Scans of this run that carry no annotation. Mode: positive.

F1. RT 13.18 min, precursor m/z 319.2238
249.1387 100
301.1730 29
221.1030 14
291.2091 13
263.1229 10

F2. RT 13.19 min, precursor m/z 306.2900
257.2617 100
287.2737 36
122.0546 14
256.2683 7
123.0508 6
258.2173 5

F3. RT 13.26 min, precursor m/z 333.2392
315.2190 100
233.1439 48
263.1214 34
249.1529 24
305.2381 14
287.2586 13
314.2492 13
277.1430 13
297.2046 11
303.2025 11
179.1151 9
316.2484 8
291.1374 6
161.0850 5
163.1808 5
151.0437 5
251.1756 4
234.9085 4
177.1104 4

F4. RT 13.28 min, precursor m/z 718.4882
184.0197 100
577.5358 96
701.4877 56
700.5013 17
683.4756 8
658.4822 6

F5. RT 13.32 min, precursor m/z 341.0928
323.1635 100
285.0941 53
284.1048 27
173.0674 24
209.0699 23
322.2039 22
305.1909 14
283.0486 12
295.1335 11
296.1410 10
281.1292 10
271.1182 9
133.0743 8
303.1802 8
313.1733 8
324.1922 7
267.1301 7
299.2259 6
278.1437 6
297.2238 5
240.1661 5
326.0289 5
239.1057 4
309.1654 4

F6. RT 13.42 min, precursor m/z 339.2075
283.1281 100
321.2026 27
295.1462 19
239.0819 13
303.2064 12
277.1635 8
269.0979 8
279.1412 6

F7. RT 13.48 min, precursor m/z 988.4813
971.5916 100
493.2486 86
519.2548 83
803.4573 80
928.6866 50
970.6127 17
737.3599 15
569.5547 7
953.6431 6
209.1105 5
235.1636 4

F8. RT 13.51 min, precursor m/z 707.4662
647.4470 100
690.4846 92
677.2453 14
689.5182 6
184.0125 4

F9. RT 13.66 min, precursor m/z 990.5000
955.5103 100
493.2319 10
805.5242 6
948.7109 5
777.5119 5
973.7352 5
787.4966 4

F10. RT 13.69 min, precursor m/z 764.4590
729.3739 100
270.9802 52
747.4817 26
156.9746 24
704.4727 19
385.2536 10
687.3939 4
229.0235 4

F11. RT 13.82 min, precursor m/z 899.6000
839.5971 100
882.6200 96
838.7516 11
881.7328 5

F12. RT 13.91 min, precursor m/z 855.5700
795.5731 100
837.5963 87
838.5920 81
794.6146 34
793.6001 4

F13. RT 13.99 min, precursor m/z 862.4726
827.4747 100
726.5488 8
844.6646 8
845.6409 7

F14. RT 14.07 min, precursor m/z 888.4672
493.2487 100
777.4136 73
703.3849 42
737.3019 27
871.4205 9
419.2136 9
569.3557 8

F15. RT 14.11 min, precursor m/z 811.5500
751.5577 100
794.5332 96
793.6005 77
750.5920 22
795.1833 5

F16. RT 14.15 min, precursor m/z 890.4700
779.4625 100
494.2672 74
495.2615 58
705.3989 57
739.4380 32
493.2729 28
873.5317 23
778.4778 23
855.5265 19
704.3996 18
738.4489 17
872.6370 10
571.3501 8
420.3301 5
703.3342 4
570.3656 4

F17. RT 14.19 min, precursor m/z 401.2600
301.1726 100
300.1784 57
299.1802 27
199.0579 10
201.0526 8
200.0499 7
383.2440 4

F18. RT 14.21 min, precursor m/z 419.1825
401.2299 100
383.2042 51
134.9834 41
363.1558 36
349.2358 30
345.1888 24
317.2444 20
402.2989 18
373.1984 17
400.2563 14
348.2445 14
375.3391 10
288.2562 10
275.1193 9
391.2596 7
359.2514 7
410.7577 6
304.2328 6
325.2385 6
410.0440 5
293.2163 5
319.2751 5
337.2110 5
403.0353 4
374.2253 4
265.1368 4
267.1181 4
305.2426 4

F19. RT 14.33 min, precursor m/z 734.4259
717.4963 100
184.0235 45
716.6375 13
549.3472 9
493.2932 7

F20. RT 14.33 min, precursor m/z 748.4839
184.0732 100
385.2734 12
185.0773 12
364.2624 6

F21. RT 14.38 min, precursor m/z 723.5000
706.5112 100
663.5060 49
705.6602 13
662.5798 6
707.2344 4

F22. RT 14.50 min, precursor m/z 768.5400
751.5228 100
750.6030 21
708.5261 15
627.5649 11

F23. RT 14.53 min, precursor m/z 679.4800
662.4440 100
661.5240 43
619.4749 29
618.5344 5
663.1314 4

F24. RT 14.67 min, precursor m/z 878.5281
843.4844 100
861.6210 78
271.0211 75
801.5587 20
860.5295 20
815.4786 16
384.9863 14
499.3428 13
687.4978 12
818.5430 10
573.4429 9
726.6108 9
742.4682 8
613.3696 8
791.6057 8
229.1467 7
679.3881 7
817.5820 7
517.3539 5
457.3162 5
693.5614 5
851.6954 5
359.7483 5
827.4727 4
571.2140 4
343.2252 4
729.5844 4

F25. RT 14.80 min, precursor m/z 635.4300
618.4197 100
617.5061 99
575.4705 19
574.4916 7
619.1307 4

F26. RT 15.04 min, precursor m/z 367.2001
367.2002 100
297.1223 87
331.2236 54
261.1457 22
269.1272 7
315.1328 6
339.2054 6
303.2293 4

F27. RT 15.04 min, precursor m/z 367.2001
297.0963 100
331.2240 59
349.2616 23
348.2867 12
339.2099 6
311.1650 5
350.3003 5

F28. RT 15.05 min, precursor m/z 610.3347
355.0839 100
592.4058 44
184.0296 34
593.3744 26
594.9629 19
425.4068 11
575.4736 10
356.0036 7
281.0504 6
221.1241 6
591.4543 6
549.5331 5
371.1496 5

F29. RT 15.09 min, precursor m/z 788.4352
753.4386 100
677.4197 32
184.0472 13
419.2388 9
603.5657 5
754.0449 4

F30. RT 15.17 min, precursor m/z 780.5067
763.5202 100
720.5284 79
291.1938 15
235.0404 11
719.5466 10
762.5014 8
335.2181 8
279.0961 5
745.4251 4

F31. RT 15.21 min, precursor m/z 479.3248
373.2704 100
409.2473 60
329.2445 35
365.2215 17
479.3270 11
433.2843 7
397.3074 7

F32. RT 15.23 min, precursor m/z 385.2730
93.0700 100
119.0855 81
91.0543 77
131.0854 68
105.0699 68
95.0855 62
385.2760 56
107.0855 54
133.1011 47
145.1011 43
117.0699 43
121.1012 33
159.1167 30
147.1167 24
129.0698 21
143.0854 20
109.1012 20
157.1010 19
171.1167 15
173.1325 15
161.1323 14
329.1743 12
135.1166 12
169.1011 10
95.0493 9
109.0648 8
135.0803 8
185.1322 8

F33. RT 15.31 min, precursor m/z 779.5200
719.5147 100
762.4882 71
763.4957 10
291.2502 6

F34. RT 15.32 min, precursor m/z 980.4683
493.2253 100
777.4046 88
795.4119 86
511.2798 34
227.0160 16
963.5367 13
737.2030 6
962.2324 5

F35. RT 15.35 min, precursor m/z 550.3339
533.3469 100
507.2440 84
532.5925 32
265.1886 23
541.3630 17
506.2404 15
541.9656 11
409.3019 8
313.2498 6
314.2714 6
504.3468 4
427.3185 4

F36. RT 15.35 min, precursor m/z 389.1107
353.2025 100
351.2055 98
352.2097 39
333.1265 20
315.2272 17
261.1391 13
179.0959 11
201.0270 8
105.0818 8

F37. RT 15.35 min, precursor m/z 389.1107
371.2667 100
353.2055 53
333.1720 42
297.1006 27
351.1969 27
370.2866 25
352.2041 22
361.3023 18
342.1752 17
332.3279 16
315.1940 16
343.3005 15
372.3328 13
317.1637 13
254.8695 10
288.3390 9
305.2423 9
314.3254 7
354.1888 7
350.3341 7
345.3177 6
329.2434 6
221.1639 6
319.2110 6
291.1992 5
287.2380 5
259.1707 5
273.1821 5

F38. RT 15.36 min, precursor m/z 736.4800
719.4899 100
676.4897 63
291.1933 11
235.0598 8
335.2743 6
675.5525 6

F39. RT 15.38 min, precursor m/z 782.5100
765.5723 100
723.5498 47
291.2375 23
764.5966 21
292.2975 17
235.0812 17
336.2598 14
722.5655 12
335.2708 12
599.5525 10
236.1062 10
184.0694 8
293.2085 8
280.1967 7
279.1521 7
337.2761 6
639.3705 6
247.2554 5
248.1935 5
691.4596 4
323.1992 4

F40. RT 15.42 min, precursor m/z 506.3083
489.3412 100
488.4891 10
265.1486 10
407.1751 5
408.2060 5
325.1668 4

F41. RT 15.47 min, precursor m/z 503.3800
486.3456 100
485.4128 46
362.3000 20

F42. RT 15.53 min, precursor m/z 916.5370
899.5074 100
283.0140 56
291.1512 56
335.1795 29
327.0381 20
247.1082 14
773.3742 12
238.9579 11
317.1962 10
299.1155 9
279.1529 7
235.0481 7
194.9523 7
371.0679 7
459.1930 7
289.1631 6
343.1514 6
273.2229 5
503.1652 5
255.0583 5
415.1394 5
898.4671 5
219.0747 4
547.2756 4

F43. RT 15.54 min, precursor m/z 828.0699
454.0087 100
811.0150 51
339.9678 45

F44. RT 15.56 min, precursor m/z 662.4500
617.4293 100
551.3083 44
291.1580 22
491.2448 19
645.3857 16
550.3452 15
335.1852 14
205.0178 7
618.4457 6
644.4124 5
247.1379 4
573.3730 4

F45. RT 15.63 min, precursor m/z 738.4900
103.0390 100
104.0423 18
291.2319 11
247.2052 10
292.2350 10
248.2091 9
147.0650 8
293.2380 6
105.0430 6
121.0647 5
133.0856 5
165.0906 4

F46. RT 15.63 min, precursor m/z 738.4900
721.5270 100
292.2136 19
291.2079 18
720.5103 18
235.0910 17
236.0680 10
336.2529 9
279.0972 8
595.3528 8
293.2403 8
335.2683 7
337.2185 6
280.0917 6
594.3690 5
678.5153 5
191.0417 5
237.0835 5
247.1942 4

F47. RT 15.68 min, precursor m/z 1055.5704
554.3068 100
502.2890 72
413.2773 49
361.2604 28

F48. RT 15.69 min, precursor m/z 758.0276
184.0096 100
339.9648 97
740.5275 35
739.4035 17
603.5385 12
698.5742 11
741.5486 10
281.0927 10
723.4290 9
503.2933 8
638.7130 8
429.2178 7
583.2317 7
722.4440 6
713.6266 5
617.7056 5
697.7574 5
682.2523 4

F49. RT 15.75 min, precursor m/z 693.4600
676.4683 100
292.1830 19
235.0588 16
291.1873 16
336.2287 11
550.3061 10
236.0706 7
335.2275 7
279.1068 6
675.5167 6
633.4728 5
549.3196 4
280.1072 4

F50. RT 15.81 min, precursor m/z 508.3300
491.3567 100
508.3262 97
490.3647 57
184.0262 51
421.2240 35

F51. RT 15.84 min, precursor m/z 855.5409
704.5390 100
764.5599 53
528.3920 49
616.4623 38
484.3821 37
572.4442 34
340.2275 24
440.3131 24
296.1721 24
471.3411 23
720.4904 22
707.4561 22
748.5460 22
721.4915 21
660.4934 19
838.5648 19
837.5598 19
515.3363 18
384.2201 18
676.5035 16
428.2890 15
472.2982 14
735.4835 13
559.3737 12
310.1598 12
354.2243 12
632.5535 11
792.5550 10

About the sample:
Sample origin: Homo sapiens
Mass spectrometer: LTQ Orbitrap Velos
Preparation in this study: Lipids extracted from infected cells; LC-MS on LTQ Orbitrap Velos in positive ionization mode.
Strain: 2B4
Method: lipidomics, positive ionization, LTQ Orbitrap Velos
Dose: MOI 5
Time: 24 h post-infection
Material: cells
Treatment: icSARS-CoV delta ORF6 mutant infection
Project: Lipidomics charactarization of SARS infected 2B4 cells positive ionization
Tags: proteomics
Accession: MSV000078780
